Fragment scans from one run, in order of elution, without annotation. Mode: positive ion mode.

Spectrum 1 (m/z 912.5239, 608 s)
15-100% at m/z 86.097, 184.074, 912.524.
0-15% at m/z 125.000, 146.982, 657.505.

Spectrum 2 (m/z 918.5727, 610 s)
15-100% at m/z 86.097, 184.074.
0-15% at m/z 125.000, 918.584.

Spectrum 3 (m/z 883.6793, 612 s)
15-100% at m/z 86.097, 91.929, 184.074, 187.037, 453.334, 454.334.

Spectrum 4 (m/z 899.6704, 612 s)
15-100% at m/z 184.074, 187.037, 453.335, 454.336.
0-15% at m/z 86.097, 91.932, 125.000, 227.200, 469.317.

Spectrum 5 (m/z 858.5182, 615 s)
15-100% at m/z 86.097, 184.074, 599.503, 858.517.
0-15% at m/z 91.930, 125.000, 227.201, 313.274, 413.267.

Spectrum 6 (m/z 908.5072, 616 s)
15-100% at m/z 86.097, 184.074.
0-15% at m/z 91.929, 125.000, 185.078, 908.516.

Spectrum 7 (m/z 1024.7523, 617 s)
15-100% at m/z 86.097, 184.074, 227.201, 255.232, 283.263, 1024.751.
0-15% at m/z 91.928, 91.934, 125.000, 284.265.

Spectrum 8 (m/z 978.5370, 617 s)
15-100% at m/z 86.097, 125.000, 184.074, 978.537.
0-15% at m/z 91.929, 942.550.

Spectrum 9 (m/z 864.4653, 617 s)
15-100% at m/z 86.097, 184.074.
0-15% at m/z 125.000, 185.077, 864.457.

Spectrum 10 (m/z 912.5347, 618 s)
15-100% at m/z 86.097, 184.074.
0-15% at m/z 125.000, 185.078, 912.521.

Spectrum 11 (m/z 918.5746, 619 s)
15-100% at m/z 86.097, 184.074.
0-15% at m/z 125.000, 918.582.

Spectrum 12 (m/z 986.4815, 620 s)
15-100% at m/z 86.097, 184.074.
0-15% at m/z 91.930, 125.000, 185.077, 986.482.

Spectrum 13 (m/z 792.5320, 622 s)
15-100% at m/z 86.097, 184.074, 792.529.
0-15% at m/z 59.061, 60.082, 88.113, 125.000.

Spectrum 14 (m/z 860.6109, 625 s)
15-100% at m/z 86.097, 91.930, 184.074, 262.254, 518.494.
0-15% at m/z 250.254, 263.258, 469.330, 519.501, 842.600.

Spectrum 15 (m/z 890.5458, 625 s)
15-100% at m/z 86.097, 184.074.
0-15% at m/z 125.000, 890.547.

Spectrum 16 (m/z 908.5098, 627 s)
15-100% at m/z 86.097, 184.074.
0-15% at m/z 125.000, 908.513.

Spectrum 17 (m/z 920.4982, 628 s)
15-100% at m/z 86.097, 184.074.
0-15% at m/z 125.000, 185.077.

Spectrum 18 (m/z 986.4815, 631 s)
15-100% at m/z 86.097, 184.074, 986.479.
0-15% at m/z 125.000, 185.078.

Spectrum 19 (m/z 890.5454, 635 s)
15-100% at m/z 86.097, 184.074.
0-15% at m/z 91.933, 125.000, 185.077, 890.545.

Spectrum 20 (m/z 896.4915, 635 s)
15-100% at m/z 86.097, 184.074.
0-15% at m/z 91.932, 125.000, 185.077, 896.492.

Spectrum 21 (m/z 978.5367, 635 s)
15-100% at m/z 86.097, 184.074, 978.536.
0-15% at m/z 91.929, 125.000, 185.077, 198.089.

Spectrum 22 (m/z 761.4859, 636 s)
15-100% at m/z 86.097, 91.932, 184.074, 321.241, 689.536, 690.532, 725.504, 761.481.
0-15% at m/z 125.000, 185.077.

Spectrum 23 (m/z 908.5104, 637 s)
15-100% at m/z 86.097, 184.074.
0-15% at m/z 91.931, 125.000, 908.503.

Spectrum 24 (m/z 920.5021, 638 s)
15-100% at m/z 86.097, 184.074.
0-15% at m/z 91.933, 125.000, 185.078, 920.502.

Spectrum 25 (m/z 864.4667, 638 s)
15-100% at m/z 86.097, 184.074.
0-15% at m/z 60.082, 91.934, 125.001, 185.077, 864.458.

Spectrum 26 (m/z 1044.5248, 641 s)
15-100% at m/z 86.097, 91.932, 184.074, 1044.521.
0-15% at m/z 125.000, 198.089.

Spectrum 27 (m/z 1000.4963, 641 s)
15-100% at m/z 86.097, 184.074, 1000.493.
0-15% at m/z 125.001.

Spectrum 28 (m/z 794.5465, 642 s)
15-100% at m/z 86.097, 184.074, 794.548.
0-15% at m/z 125.000.

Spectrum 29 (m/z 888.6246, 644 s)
15-100% at m/z 86.097, 184.074.
0-15% at m/z 91.931, 125.000, 283.264, 830.570, 831.570.

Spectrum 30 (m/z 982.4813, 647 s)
15-100% at m/z 86.097, 184.074, 982.489.
0-15% at m/z 125.000, 227.201.

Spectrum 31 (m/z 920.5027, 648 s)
15-100% at m/z 86.097, 184.074.
0-15% at m/z 91.933, 125.000, 920.499.

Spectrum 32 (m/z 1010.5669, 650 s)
15-100% at m/z 86.097, 125.000, 184.074.
0-15% at m/z 185.077, 198.090, 974.576, 1010.578.

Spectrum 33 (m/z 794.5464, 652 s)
15-100% at m/z 86.097, 184.074, 794.548.
0-15% at m/z 60.082, 125.000.

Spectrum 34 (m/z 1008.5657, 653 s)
15-100% at m/z 86.097, 184.074.
0-15% at m/z 91.931, 125.000, 198.090, 972.580, 1008.563.

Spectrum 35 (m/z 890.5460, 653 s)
15-100% at m/z 86.097, 184.074.
0-15% at m/z 125.000, 890.537.

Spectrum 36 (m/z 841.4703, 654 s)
15-100% at m/z 86.097, 184.074.
0-15% at m/z 125.000, 185.078, 731.538, 841.464.

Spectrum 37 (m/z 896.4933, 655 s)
15-100% at m/z 86.097, 184.074.
0-15% at m/z 125.000, 185.077, 896.494.

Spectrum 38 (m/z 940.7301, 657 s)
15-100% at m/z 91.928, 184.074, 227.201, 255.232, 283.264, 940.729.
0-15% at m/z 86.097, 91.934, 228.203, 284.268.

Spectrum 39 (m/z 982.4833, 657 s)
15-100% at m/z 86.097, 184.074, 982.487.
0-15% at m/z 125.000, 185.077.

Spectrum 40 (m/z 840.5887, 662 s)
15-100% at m/z 86.097, 184.074.
0-15% at m/z 59.061, 91.928, 91.934, 125.000, 840.586.

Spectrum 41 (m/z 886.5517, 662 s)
15-100% at m/z 86.097, 184.074, 886.547.
0-15% at m/z 125.000.

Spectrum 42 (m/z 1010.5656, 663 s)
15-100% at m/z 86.097, 184.074.
0-15% at m/z 91.933, 125.000, 185.077, 1010.568.

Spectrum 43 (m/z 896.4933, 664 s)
15-100% at m/z 86.097, 184.074.
0-15% at m/z 125.000, 185.077, 896.494.

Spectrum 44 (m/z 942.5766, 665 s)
15-100% at m/z 86.097, 184.074.
0-15% at m/z 125.000, 227.201.

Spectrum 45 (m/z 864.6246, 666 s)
15-100% at m/z 86.097, 184.074.
0-15% at m/z 91.930, 125.000, 806.571.

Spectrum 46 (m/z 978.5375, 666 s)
15-100% at m/z 86.097, 184.074, 978.544.
0-15% at m/z 125.000, 198.089.

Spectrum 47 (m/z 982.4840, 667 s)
15-100% at m/z 86.097, 125.000, 184.074, 982.482.
0-15% at m/z 91.933, 198.090, 227.201, 946.499.

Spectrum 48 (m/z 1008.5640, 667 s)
15-100% at m/z 86.097, 184.074.
0-15% at m/z 125.000, 972.579.

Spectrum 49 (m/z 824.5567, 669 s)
15-100% at m/z 86.097, 184.074.
0-15% at m/z 59.061, 125.000, 824.557.

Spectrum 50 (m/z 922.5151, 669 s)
15-100% at m/z 86.097, 184.074.
0-15% at m/z 125.000, 922.526.

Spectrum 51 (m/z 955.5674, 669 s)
15-100% at m/z 86.097, 184.074, 955.570.
0-15% at m/z 91.929, 125.000, 185.077, 896.496, 897.494.

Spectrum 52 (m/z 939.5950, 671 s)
15-100% at m/z 86.097, 184.074, 939.599.
0-15% at m/z 73.029, 91.931, 125.001, 185.076, 219.175, 263.135, 807.564.

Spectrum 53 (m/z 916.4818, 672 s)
15-100% at m/z 86.097, 125.000, 146.982, 184.074, 625.477, 916.491.
0-15% at m/z 185.076, 485.792, 857.400.

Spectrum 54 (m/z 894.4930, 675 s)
15-100% at m/z 86.097, 184.074.
0-15% at m/z 125.000, 894.496.

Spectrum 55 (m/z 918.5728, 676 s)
15-100% at m/z 86.097, 184.074.
0-15% at m/z 91.932, 125.000, 185.078, 918.563.

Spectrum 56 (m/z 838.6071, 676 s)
15-100% at m/z 86.097, 184.074.
0-15% at m/z 125.000, 157.076, 780.554.

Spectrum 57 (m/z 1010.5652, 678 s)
15-100% at m/z 86.097, 184.074.
0-15% at m/z 125.000, 185.077, 974.578, 1010.575.

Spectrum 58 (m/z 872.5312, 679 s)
15-100% at m/z 86.097, 184.074.
0-15% at m/z 91.932, 125.001, 192.138, 872.544.

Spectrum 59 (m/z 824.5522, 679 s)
15-100% at m/z 86.097, 184.074.
0-15% at m/z 125.000, 824.555.

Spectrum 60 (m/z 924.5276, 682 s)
15-100% at m/z 86.097, 184.074.
0-15% at m/z 125.000, 185.077, 924.515.

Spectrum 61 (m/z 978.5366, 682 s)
15-100% at m/z 86.097, 184.074, 978.545.
0-15% at m/z 91.933, 125.000.

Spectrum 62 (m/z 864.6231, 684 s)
15-100% at m/z 86.097, 184.074, 806.572.
0-15% at m/z 125.000, 807.574.

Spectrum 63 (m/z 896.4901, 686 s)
15-100% at m/z 86.097, 184.074.
0-15% at m/z 125.000, 185.077, 896.495.

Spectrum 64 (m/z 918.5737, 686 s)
15-100% at m/z 86.097, 184.074.
0-15% at m/z 125.000, 918.584.

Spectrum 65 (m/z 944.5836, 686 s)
15-100% at m/z 86.097, 184.074.
0-15% at m/z 125.000, 944.589.

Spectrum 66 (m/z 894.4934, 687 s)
15-100% at m/z 86.097, 184.074.
0-15% at m/z 125.000, 894.495.

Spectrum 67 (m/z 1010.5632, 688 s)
15-100% at m/z 86.097, 184.074.
0-15% at m/z 91.930, 125.000, 185.078.

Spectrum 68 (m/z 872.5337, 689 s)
15-100% at m/z 86.097, 184.074.
0-15% at m/z 125.000, 872.535.

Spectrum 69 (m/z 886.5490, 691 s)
15-100% at m/z 86.097, 184.074, 886.550.
0-15% at m/z 91.932, 125.000, 139.016, 198.089.

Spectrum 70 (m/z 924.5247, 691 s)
15-100% at m/z 86.097, 184.074.
0-15% at m/z 91.931, 125.000, 185.077, 924.524.

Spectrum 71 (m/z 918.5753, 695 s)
15-100% at m/z 86.097, 184.074.
0-15% at m/z 125.000, 918.580.

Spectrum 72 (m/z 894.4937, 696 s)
15-100% at m/z 86.097, 184.074.
0-15% at m/z 91.933, 125.000, 894.498.

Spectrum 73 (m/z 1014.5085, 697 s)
15-100% at m/z 86.097, 184.074.
0-15% at m/z 125.000, 185.077, 1014.511.

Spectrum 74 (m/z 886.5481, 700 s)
15-100% at m/z 86.097, 184.074, 886.551.
0-15% at m/z 91.932, 125.000, 198.090.

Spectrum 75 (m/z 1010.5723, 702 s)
15-100% at m/z 86.097, 125.000, 184.074, 1010.582.

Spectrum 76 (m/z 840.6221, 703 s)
15-100% at m/z 86.097, 184.074, 782.571.
0-15% at m/z 125.000, 783.574.

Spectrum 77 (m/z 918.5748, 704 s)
15-100% at m/z 86.097, 184.074.
0-15% at m/z 125.000, 918.579.

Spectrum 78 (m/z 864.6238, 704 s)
15-100% at m/z 86.097, 184.074.
0-15% at m/z 60.082, 125.000, 806.567, 807.570.

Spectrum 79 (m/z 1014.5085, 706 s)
15-100% at m/z 86.097, 184.074.
0-15% at m/z 91.930, 125.000, 185.078, 1014.515.

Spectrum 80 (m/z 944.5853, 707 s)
15-100% at m/z 86.097, 184.074.
0-15% at m/z 125.000, 185.077.

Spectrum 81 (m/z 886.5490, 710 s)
15-100% at m/z 86.097, 184.074, 886.551.
0-15% at m/z 91.929, 125.000, 198.089.

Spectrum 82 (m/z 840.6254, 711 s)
15-100% at m/z 184.074.
0-15% at m/z 86.097, 125.000, 782.570.

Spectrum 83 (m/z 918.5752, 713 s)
15-100% at m/z 86.097, 184.074, 918.577.
0-15% at m/z 125.000.

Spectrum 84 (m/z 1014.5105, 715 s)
15-100% at m/z 86.097, 184.074.
0-15% at m/z 91.930, 125.000, 185.077, 1014.513.

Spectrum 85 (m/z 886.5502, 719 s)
15-100% at m/z 86.097, 184.074, 886.549.
0-15% at m/z 91.929, 125.001, 198.089.

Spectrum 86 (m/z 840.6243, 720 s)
15-100% at m/z 184.074.
0-15% at m/z 86.097, 125.000, 782.571, 783.572.

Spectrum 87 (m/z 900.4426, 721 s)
15-100% at m/z 86.097, 184.074.
0-15% at m/z 125.000, 185.078, 900.438.

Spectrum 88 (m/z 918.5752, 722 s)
15-100% at m/z 86.097, 184.074, 918.579.
0-15% at m/z 125.000.

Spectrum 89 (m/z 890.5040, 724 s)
15-100% at m/z 86.097, 184.074.
0-15% at m/z 84.912, 125.000, 832.593, 890.517.

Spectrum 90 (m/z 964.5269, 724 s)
15-100% at m/z 86.097, 146.982, 184.074, 645.487, 769.475, 828.552, 829.556.
0-15% at m/z 125.000, 646.490, 964.517.

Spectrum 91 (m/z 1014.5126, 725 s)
15-100% at m/z 86.097, 184.074.
0-15% at m/z 125.000, 185.077, 1014.513.

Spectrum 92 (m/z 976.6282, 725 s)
15-100% at m/z 86.097, 184.074, 918.577.
0-15% at m/z 125.000, 919.581.

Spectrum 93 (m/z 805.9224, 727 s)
15-100% at m/z 86.097, 184.074.
0-15% at m/z 125.000.

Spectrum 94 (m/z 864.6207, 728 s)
15-100% at m/z 86.097, 184.074, 806.571.
0-15% at m/z 125.000, 807.575.

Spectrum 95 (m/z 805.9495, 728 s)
15-100% at m/z 86.097, 184.074.
0-15% at m/z 125.000.

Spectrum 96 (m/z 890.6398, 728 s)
15-100% at m/z 86.097, 184.074.
0-15% at m/z 125.000, 832.589, 833.592.

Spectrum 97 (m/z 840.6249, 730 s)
15-100% at m/z 86.097, 184.074.
0-15% at m/z 125.000, 782.570.

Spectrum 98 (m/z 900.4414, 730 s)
15-100% at m/z 86.097, 184.074.
0-15% at m/z 125.000, 185.077, 900.442.

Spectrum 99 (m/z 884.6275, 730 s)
15-100% at m/z 86.097, 184.074, 826.574.
0-15% at m/z 125.000, 827.578.

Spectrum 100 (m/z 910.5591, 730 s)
15-100% at m/z 86.097, 184.074, 283.019, 910.546.
0-15% at m/z 95.086, 125.000, 649.516, 650.521, 852.595.

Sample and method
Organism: Homo sapiens
Acquired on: Q-Exactive
Preparation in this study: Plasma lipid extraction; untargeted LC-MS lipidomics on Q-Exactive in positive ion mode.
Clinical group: normal control
Method: positive mode LC-MS, Q-Exactive
Material: plasma
Study: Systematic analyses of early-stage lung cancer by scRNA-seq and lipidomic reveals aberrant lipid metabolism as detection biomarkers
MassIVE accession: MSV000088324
